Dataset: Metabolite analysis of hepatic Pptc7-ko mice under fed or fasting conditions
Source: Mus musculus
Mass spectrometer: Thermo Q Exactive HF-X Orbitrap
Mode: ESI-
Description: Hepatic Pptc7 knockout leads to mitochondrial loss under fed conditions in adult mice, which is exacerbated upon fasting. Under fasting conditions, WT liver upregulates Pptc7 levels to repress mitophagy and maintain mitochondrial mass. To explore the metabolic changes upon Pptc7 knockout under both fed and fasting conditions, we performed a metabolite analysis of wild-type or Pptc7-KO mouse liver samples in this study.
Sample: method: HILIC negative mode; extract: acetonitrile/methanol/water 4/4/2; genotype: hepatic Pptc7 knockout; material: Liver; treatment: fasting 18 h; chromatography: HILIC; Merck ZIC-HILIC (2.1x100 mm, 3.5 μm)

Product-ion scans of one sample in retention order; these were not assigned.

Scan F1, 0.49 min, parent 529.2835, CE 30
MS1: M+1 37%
59.0127 (11.59) | 61.9872 (51.03) | 79.9562 (4.49) | 80.9642 (4.44) | 96.9591 (31.05) | 124.0063 (100.00) | 126.0021 (19.52) | 413.8236 (5.96) | 500.2763 (23.08) | 512.7842 (5.51)

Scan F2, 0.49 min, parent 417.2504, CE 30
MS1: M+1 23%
59.0127 (84.91) | 132.9953 (6.45) | 316.8710 (2.04) | 374.2448 (100.00)

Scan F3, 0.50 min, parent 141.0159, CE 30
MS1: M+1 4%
59.0127 (100.00) | 141.0197 (19.64)

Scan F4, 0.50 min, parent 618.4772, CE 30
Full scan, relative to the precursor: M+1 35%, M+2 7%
61.9872 (0.99) | 338.3423 (0.74) | 350.2366 (14.39) | 364.2524 (3.70) | 364.3594 (2.30) | 366.2299 (4.03) | 380.2480 (2.46) | 392.2483 (2.93) | 406.2633 (0.96) | 618.4773 (100.00)

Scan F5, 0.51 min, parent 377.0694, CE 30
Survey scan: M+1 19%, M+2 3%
253.1234 (2.21) | 297.1131 (100.00) | 377.0699 (83.54)

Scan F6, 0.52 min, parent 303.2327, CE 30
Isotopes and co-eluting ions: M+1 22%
259.2429 (0.59) | 303.2328 (100.00)

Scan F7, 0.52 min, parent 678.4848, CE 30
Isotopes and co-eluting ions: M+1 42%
302.2204 (3.18) | 303.2327 (100.00) | 374.2446 (26.44)

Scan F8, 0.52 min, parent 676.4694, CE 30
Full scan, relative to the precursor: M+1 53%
257.2273 (7.27) | 299.2014 (22.67) | 300.2048 (31.52) | 301.2179 (100.00) | 374.2447 (46.09) | 375.2476 (4.28) | 376.2495 (2.20)

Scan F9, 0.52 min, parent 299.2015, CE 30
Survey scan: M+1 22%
298.8672 (0.52) | 299.2014 (100.00)

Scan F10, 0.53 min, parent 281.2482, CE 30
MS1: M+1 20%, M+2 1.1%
281.2485 (100.00)

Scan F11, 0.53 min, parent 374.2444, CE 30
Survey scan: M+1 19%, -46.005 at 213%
373.7768 (0.78) | 374.2447 (100.00)

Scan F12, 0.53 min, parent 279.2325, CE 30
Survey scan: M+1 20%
278.9315 (0.73) | 279.2327 (100.00)

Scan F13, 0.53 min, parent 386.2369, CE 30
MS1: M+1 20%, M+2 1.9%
124.0064 (0.91) | 386.2371 (100.00)

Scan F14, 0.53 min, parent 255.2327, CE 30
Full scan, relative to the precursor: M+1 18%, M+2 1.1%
255.2327 (100.00)

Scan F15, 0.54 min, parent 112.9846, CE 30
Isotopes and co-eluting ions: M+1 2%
68.9946 (100.00) | 112.9846 (6.98)

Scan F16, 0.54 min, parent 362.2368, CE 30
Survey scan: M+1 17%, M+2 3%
124.0065 (0.86) | 280.2365 (1.01) | 362.2371 (100.00)

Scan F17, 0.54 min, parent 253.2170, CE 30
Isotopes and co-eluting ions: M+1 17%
252.9578 (0.58) | 253.2171 (100.00)

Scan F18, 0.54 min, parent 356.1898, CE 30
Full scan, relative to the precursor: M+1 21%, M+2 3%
79.9562 (1.03) | 124.0064 (3.02) | 126.0021 (1.93) | 356.1900 (100.00)

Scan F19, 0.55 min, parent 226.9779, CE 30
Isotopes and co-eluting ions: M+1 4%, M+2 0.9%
68.9946 (27.44) | 112.9846 (100.00)

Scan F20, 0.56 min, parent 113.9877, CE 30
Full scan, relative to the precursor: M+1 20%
68.9947 (100.00) | 69.9980 (94.09) | 113.9879 (13.99)

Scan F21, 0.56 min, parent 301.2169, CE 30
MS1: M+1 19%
59.0128 (15.71) | 61.0387 (1.76) | 109.9703 (1.54) | 158.2018 (1.57) | 203.1793 (8.14) | 215.1803 (1.67) | 223.1697 (2.02) | 229.2552 (2.51) | 257.2272 (23.74) | 301.2174 (100.00)

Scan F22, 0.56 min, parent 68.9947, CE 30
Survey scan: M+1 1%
51.1693 (1.63) | 55.9109 (1.75) | 62.3056 (1.59) | 68.9946 (100.00)

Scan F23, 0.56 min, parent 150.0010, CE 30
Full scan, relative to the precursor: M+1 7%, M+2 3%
150.0010 (100.00)

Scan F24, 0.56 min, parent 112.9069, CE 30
68.9947 (100.00)

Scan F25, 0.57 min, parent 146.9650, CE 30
61.9872 (100.00)

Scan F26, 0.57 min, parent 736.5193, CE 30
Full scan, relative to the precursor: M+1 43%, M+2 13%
300.0622 (0.54) | 736.5195 (100.00)

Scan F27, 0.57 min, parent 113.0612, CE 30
68.9947 (100.00)

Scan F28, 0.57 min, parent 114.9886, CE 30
68.9946 (100.00) | 69.9980 (2.59) | 114.9888 (6.96)

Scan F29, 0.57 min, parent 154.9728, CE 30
58.9903 (11.60) | 59.0127 (37.57) | 60.9860 (32.28) | 68.9946 (25.63) | 112.9845 (100.00) | 154.9729 (2.11)

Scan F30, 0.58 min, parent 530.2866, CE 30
68.9947 (1.14) | 96.9591 (6.67) | 112.9846 (3.85) | 122.9747 (4.20) | 124.0064 (1.46) | 152.9949 (1.42) | 258.2304 (1.41) | 301.2171 (1.44) | 302.2205 (4.75) | 530.2864 (100.00)

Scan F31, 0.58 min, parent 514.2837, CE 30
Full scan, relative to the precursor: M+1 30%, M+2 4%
513.5318 (0.55) | 514.2841 (100.00)

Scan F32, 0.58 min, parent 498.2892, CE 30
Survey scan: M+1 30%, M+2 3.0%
498.2895 (100.00)

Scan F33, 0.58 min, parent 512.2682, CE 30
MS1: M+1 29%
226.9303 (0.57) | 226.9429 (0.65) | 512.2685 (100.00)

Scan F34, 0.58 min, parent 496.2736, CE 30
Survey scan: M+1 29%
227.7854 (0.75) | 496.2738 (100.00)

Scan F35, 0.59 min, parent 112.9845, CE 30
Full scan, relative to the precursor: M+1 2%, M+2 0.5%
68.9946 (100.00) | 112.9845 (7.17)

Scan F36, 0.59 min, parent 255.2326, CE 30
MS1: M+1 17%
254.9693 (0.82) | 255.1600 (1.23) | 255.2327 (100.00)

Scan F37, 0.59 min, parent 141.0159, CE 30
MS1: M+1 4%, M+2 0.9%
59.0127 (100.00) | 141.0195 (4.51)

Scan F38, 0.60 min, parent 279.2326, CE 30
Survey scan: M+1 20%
261.2224 (0.63) | 279.2327 (100.00)

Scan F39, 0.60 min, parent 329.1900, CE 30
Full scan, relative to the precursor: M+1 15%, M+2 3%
59.0127 (14.44) | 63.9614 (9.30) | 141.0389 (8.39) | 145.8464 (10.34) | 157.0263 (11.41) | 216.0768 (7.80) | 228.7764 (8.79) | 251.2131 (33.53) | 285.2584 (29.09) | 329.1917 (100.00)

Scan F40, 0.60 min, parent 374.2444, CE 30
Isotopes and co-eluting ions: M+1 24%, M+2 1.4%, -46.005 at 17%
373.7769 (0.72) | 374.2446 (100.00)

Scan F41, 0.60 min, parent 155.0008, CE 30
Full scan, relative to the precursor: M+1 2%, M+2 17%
59.0127 (100.00) | 60.9860 (5.53) | 68.9946 (4.35) | 112.9845 (18.13)

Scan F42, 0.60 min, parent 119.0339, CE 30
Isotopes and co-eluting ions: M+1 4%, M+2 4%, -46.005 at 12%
59.0128 (100.00) | 60.0514 (20.41)

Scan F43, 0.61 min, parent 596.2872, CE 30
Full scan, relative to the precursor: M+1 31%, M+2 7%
514.2841 (100.00) | 536.2664 (3.19)

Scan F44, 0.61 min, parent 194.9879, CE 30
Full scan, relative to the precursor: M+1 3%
59.0127 (3.02) | 68.9946 (22.03) | 99.0053 (2.34) | 101.0010 (35.03) | 112.9845 (100.00)

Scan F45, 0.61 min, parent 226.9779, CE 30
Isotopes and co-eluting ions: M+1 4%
68.9946 (24.51) | 112.9846 (100.00)

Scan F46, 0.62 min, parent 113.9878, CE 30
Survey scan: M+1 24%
68.9947 (100.00) | 69.9980 (89.45) | 113.9879 (15.15)

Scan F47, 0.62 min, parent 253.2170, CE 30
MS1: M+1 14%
209.1542 (1.97) | 253.2170 (100.00)

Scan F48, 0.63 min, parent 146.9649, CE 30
57.9745 (4.68) | 61.9872 (100.00) | 146.9652 (2.39)

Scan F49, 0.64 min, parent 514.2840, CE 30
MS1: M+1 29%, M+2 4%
514.2843 (100.00)

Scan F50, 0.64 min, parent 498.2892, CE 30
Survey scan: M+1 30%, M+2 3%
498.2895 (100.00)

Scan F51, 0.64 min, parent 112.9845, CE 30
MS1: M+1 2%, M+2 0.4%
68.9946 (100.00) | 112.9845 (7.78)

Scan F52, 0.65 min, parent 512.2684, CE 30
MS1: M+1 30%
226.8418 (0.57) | 512.2685 (100.00)

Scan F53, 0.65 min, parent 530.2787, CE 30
61.9872 (3.04) | 112.9845 (1.45) | 122.9747 (7.28) | 153.8911 (1.06) | 226.8407 (1.31) | 300.0579 (2.22) | 328.1123 (0.99) | 347.1200 (1.21) | 448.8230 (0.99) | 530.2798 (100.00)

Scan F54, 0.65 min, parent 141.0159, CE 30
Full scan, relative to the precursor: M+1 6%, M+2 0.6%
58.9832 (2.12) | 59.0127 (100.00) | 64.0652 (2.03) | 141.0195 (11.63)

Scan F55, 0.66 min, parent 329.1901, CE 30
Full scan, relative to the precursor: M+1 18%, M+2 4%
112.9317 (8.78) | 177.0547 (8.29) | 246.9404 (37.82) | 251.2131 (26.44) | 261.1659 (10.51) | 268.9221 (20.79) | 329.1908 (100.00)

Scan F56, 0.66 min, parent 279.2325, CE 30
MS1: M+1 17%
261.2218 (0.72) | 279.2327 (100.00)

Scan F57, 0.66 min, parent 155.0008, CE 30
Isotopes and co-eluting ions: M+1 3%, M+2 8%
59.0127 (100.00) | 60.9860 (4.26) | 68.9946 (3.22) | 112.9845 (13.10)

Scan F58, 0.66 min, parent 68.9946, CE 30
51.0058 (2.85) | 54.6147 (1.20) | 58.3699 (1.10) | 63.3590 (1.36) | 66.6048 (1.20) | 68.9947 (100.00)

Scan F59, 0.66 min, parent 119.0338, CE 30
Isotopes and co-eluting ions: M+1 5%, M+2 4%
59.0128 (100.00) | 61.9873 (44.49) | 101.9230 (43.96)

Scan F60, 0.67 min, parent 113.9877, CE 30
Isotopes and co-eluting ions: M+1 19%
68.9947 (100.00) | 69.9981 (93.85) | 113.9881 (14.33)
